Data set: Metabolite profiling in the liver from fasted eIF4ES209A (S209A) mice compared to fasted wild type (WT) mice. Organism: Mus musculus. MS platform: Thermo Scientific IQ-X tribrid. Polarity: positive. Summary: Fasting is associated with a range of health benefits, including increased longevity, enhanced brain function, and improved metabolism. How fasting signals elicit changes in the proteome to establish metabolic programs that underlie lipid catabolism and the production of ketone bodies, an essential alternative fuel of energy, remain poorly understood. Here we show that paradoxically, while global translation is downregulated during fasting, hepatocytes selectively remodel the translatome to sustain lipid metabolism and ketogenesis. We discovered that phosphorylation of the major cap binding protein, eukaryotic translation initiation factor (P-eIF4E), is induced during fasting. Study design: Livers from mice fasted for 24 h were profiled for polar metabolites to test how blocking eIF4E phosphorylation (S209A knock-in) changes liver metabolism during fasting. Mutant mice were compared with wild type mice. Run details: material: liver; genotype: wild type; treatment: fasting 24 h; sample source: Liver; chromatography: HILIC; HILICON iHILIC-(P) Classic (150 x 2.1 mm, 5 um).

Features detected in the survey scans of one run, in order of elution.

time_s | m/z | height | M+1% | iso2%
320 | 166.053 | 1.4e5 | - | -
320 | 84.081 | 1.2e5 | - | -
320 | 151.058 | 1.0e5 | - | -
320 | 401.251 | 8.9e4 | - | -
320 | 136.043 | 8.5e4 | - | -
320 | 393.170 | 8.1e4 | - | -
320 | 100.051 | 6.9e4 | - | -
320 | 146.027 | 6.4e4 | - | -
320 | 113.071 | 6.1e4 | - | -
320 | 184.072 | 5.3e4 | - | -
320 | 175.023 | 5.2e4 | - | -
320 | 121.040 | 5.2e4 | - | -
320 | 87.026 | 4.4e4 | - | -
320 | 134.032 | 3.5e4 | - | -
320 | 199.064 | 3.1e4 | - | -
320 | 140.047 | 3.1e4 | - | -
320 | 208.128 | 2.9e4 | - | -
320 | 118.032 | 2.8e4 | - | -
320 | 171.077 | 2.8e4 | - | -
320 | 158.081 | 2.6e4 | - | -
322 | 194.048 | 1.1e5 | - | -
322 | 277.140 | 1.1e5 | - | -
322 | 300.127 | 8.4e4 | - | -
322 | 151.055 | 3.7e4 | - | -
322 | 310.140 | 3.3e4 | - | -
322 | 120.048 | 2.5e4 | - | -
322 | 217.118 | 2.5e4 | - | -
323 | 99.055 | 9.9e4 | - | -
323 | 299.122 | 8.1e4 | - | -
323 | 285.193 | 5.0e4 | - | -
323 | 201.123 | 3.5e4 | - | -
325 | 165.114 | 3.9e5 | - | -
325 | 112.087 | 2.1e5 | - | -
325 | 185.627 | 2.0e5 | 19 | -
325 | 172.116 | 2.0e5 | - | -
325 | 255.091 | 1.6e5 | 13 | -
325 | 392.149 | 1.4e5 | 18 | -
325 | 367.151 | 1.2e5 | 26 | -
325 | 333.169 | 9.5e4 | - | -
325 | 194.102 | 9.5e4 | - | -
325 | 445.165 | 9.1e4 | - | -
325 | 110.071 | 6.5e4 | - | -
325 | 169.097 | 6.1e4 | - | -
325 | 341.150 | 5.8e4 | - | -
325 | 251.139 | 5.5e4 | - | -
325 | 315.159 | 5.0e4 | - | -
325 | 144.618 | 4.1e4 | - | -
325 | 155.118 | 2.8e4 | - | -
325 | 295.167 | 2.7e4 | - | -
325 | 656.253 | 2.6e4 | - | -
325 | 198.043 | 2.5e4 | - | -
325 | 229.118 | 2.5e4 | - | -
325 | 126.091 | 2.4e4 | - | -
326 | 130.061 | 2.0e5 | - | -
326 | 100.112 | 1.6e5 | - | -
326 | 147.076 | 1.4e5 | - | -
326 | 301.151 | 1.3e5 | - | -
326 | 257.125 | 1.2e5 | - | -
326 | 166.098 | 9.4e4 | - | -
326 | 235.913 | 8.4e4 | - | -
326 | 233.915 | 8.1e4 | - | -
326 | 194.154 | 8.0e4 | - | -
326 | 224.151 | 7.7e4 | - | -
326 | 103.956 | 5.1e4 | - | -
326 | 123.964 | 4.7e4 | - | -
326 | 216.067 | 3.9e4 | - | -
326 | 106.086 | 3.9e4 | - | -
326 | 405.200 | 3.4e4 | - | -
326 | 215.103 | 3.2e4 | - | -
326 | 434.400 | 3.0e4 | - | -
326 | 260.186 | 2.6e4 | - | -
328 | 226.180 | 3.0e5 | 16 | -
328 | 248.165 | 1.8e5 | - | -
328 | 118.081 | 1.5e5 | - | -
328 | 232.154 | 4.3e4 | - | -
328 | 198.087 | 3.9e4 | - | -
328 | 112.076 | 2.6e4 | - | -
328 | 127.087 | 2.6e4 | - | -
329 | 175.071 | 3.8e5 | 7 | -
329 | 190.107 | 3.7e5 | 11 | -
329 | 95.060 | 3.1e5 | - | -
329 | 158.045 | 2.3e5 | - | -
329 | 86.060 | 2.2e5 | - | -
329 | 248.161 | 1.8e5 | - | -
329 | 213.123 | 1.8e5 | - | -
329 | 114.066 | 1.5e5 | - | -
329 | 326.127 | 1.5e5 | - | -
329 | 88.076 | 1.5e5 | - | -
329 | 197.053 | 1.2e5 | - | -
329 | 145.097 | 1.1e5 | - | -
329 | 307.034 | 9.4e4 | - | -
329 | 169.134 | 8.9e4 | - | -
329 | 121.966 | 8.4e4 | - | -
329 | 187.108 | 8.0e4 | - | -
329 | 324.149 | 7.9e4 | - | -
329 | 324.061 | 7.4e4 | - | -
329 | 194.118 | 7.3e4 | - | -
329 | 270.145 | 5.7e4 | - | -
329 | 426.188 | 4.8e4 | - | -
329 | 127.073 | 4.4e4 | - | -
329 | 260.053 | 4.3e4 | - | -
329 | 88.039 | 3.9e4 | - | -
329 | 98.071 | 3.6e4 | - | -
329 | 382.201 | 3.4e4 | - | -
329 | 231.134 | 3.2e4 | - | -
329 | 486.281 | 3.2e4 | - | -
329 | 224.128 | 3.1e4 | - | -
329 | 87.055 | 3.1e4 | - | -
329 | 82.053 | 3.0e4 | - | -
329 | 227.139 | 2.8e4 | - | -
329 | 186.222 | 2.6e4 | - | -
329 | 140.082 | 2.5e4 | - | -
331 | 609.271 | 2.3e5 | 39 | 7
331 | 224.113 | 2.2e5 | - | -
331 | 222.097 | 2.0e5 | - | -
331 | 227.114 | 1.9e5 | - | -
331 | 244.079 | 1.8e5 | - | -
331 | 346.186 | 9.5e4 | - | -
331 | 186.113 | 9.1e4 | - | -
331 | 212.165 | 7.8e4 | - | -
331 | 416.186 | 7.4e4 | - | -
331 | 157.076 | 7.4e4 | - | -
331 | 174.124 | 6.5e4 | - | -
331 | 348.202 | 6.3e4 | - | -
331 | 146.060 | 6.2e4 | - | -
331 | 205.106 | 6.2e4 | - | -
331 | 219.077 | 5.1e4 | - | -
331 | 455.167 | 5.0e4 | - | -
331 | 175.087 | 4.5e4 | - | -
331 | 288.254 | 4.4e4 | - | -
331 | 130.065 | 3.7e4 | - | -
331 | 133.061 | 3.5e4 | - | -
332 | 304.103 | 4.2e5 | 12 | -
332 | 138.048 | 2.1e5 | - | -
332 | 162.112 | 1.1e5 | - | -
332 | 221.092 | 8.6e4 | - | -
332 | 329.219 | 8.2e4 | - | -
332 | 158.084 | 5.8e4 | - | -
332 | 174.113 | 4.6e4 | - | -
332 | 132.081 | 4.3e4 | - | -
332 | 326.085 | 3.1e4 | - | -
332 | 131.082 | 3.0e4 | - | -
334 | 138.061 | 3.0e5 | - | -
334 | 138.050 | 2.9e5 | - | -
334 | 258.109 | 1.9e5 | 11 | -
334 | 126.066 | 1.4e5 | - | -
334 | 640.403 | 7.6e4 | 46 | -
334 | 138.065 | 7.1e4 | - | -
334 | 205.088 | 4.6e4 | - | -
334 | 199.069 | 4.4e4 | - | -
334 | 206.095 | 4.2e4 | - | -
334 | 225.135 | 3.5e4 | - | -
334 | 270.064 | 3.3e4 | - | -
334 | 202.107 | 2.7e4 | - | -
336 | 497.134 | 2.8e5 | 22 | -
336 | 143.082 | 1.6e5 | - | -
336 | 139.052 | 1.4e5 | - | -
336 | 94.065 | 9.0e4 | - | -
336 | 93.057 | 8.2e4 | - | -
336 | 519.116 | 7.9e4 | - | -
336 | 266.075 | 7.0e4 | - | -
336 | 350.102 | 5.7e4 | - | -
336 | 255.134 | 5.4e4 | - | -
336 | 384.180 | 4.6e4 | - | -
336 | 310.176 | 3.7e4 | - | -
336 | 138.482 | 3.4e4 | - | -
336 | 167.082 | 3.2e4 | - | -
336 | 196.108 | 3.1e4 | - | -
336 | 535.090 | 3.0e4 | - | -
336 | 344.148 | 2.9e4 | - | -
336 | 256.049 | 2.5e4 | - | -
336 | 219.134 | 2.4e4 | - | -
337 | 138.059 | 3.1e5 | - | -
337 | 487.179 | 2.5e5 | 21 | -
337 | 235.165 | 1.1e5 | - | -
337 | 479.192 | 4.4e4 | - | -
337 | 256.104 | 3.0e4 | - | -
337 | 477.163 | 2.7e4 | - | -
339 | 455.181 | 3.1e5 | 18 | -
339 | 615.317 | 1.4e5 | 33 | -
339 | 295.129 | 9.0e4 | - | -
339 | 362.218 | 5.4e4 | - | -
339 | 330.130 | 3.1e4 | - | -
339 | 253.130 | 2.4e4 | - | -
340 | 364.118 | 2.4e5 | - | -
340 | 223.108 | 1.2e5 | - | -
340 | 613.302 | 1.0e5 | 52 | -
340 | 113.035 | 9.9e4 | - | -
340 | 257.113 | 9.2e4 | - | -
340 | 248.095 | 6.9e4 | - | -
340 | 358.186 | 6.3e4 | - | -
340 | 189.123 | 5.6e4 | - | -
340 | 275.124 | 4.9e4 | - | -
340 | 376.197 | 4.4e4 | - | -
340 | 193.002 | 4.2e4 | - | -
340 | 128.082 | 3.8e4 | - | -
340 | 200.103 | 3.4e4 | - | -
340 | 406.183 | 3.4e4 | - | -
340 | 103.792 | 2.6e4 | - | -
342 | 205.118 | 2.1e5 | - | -
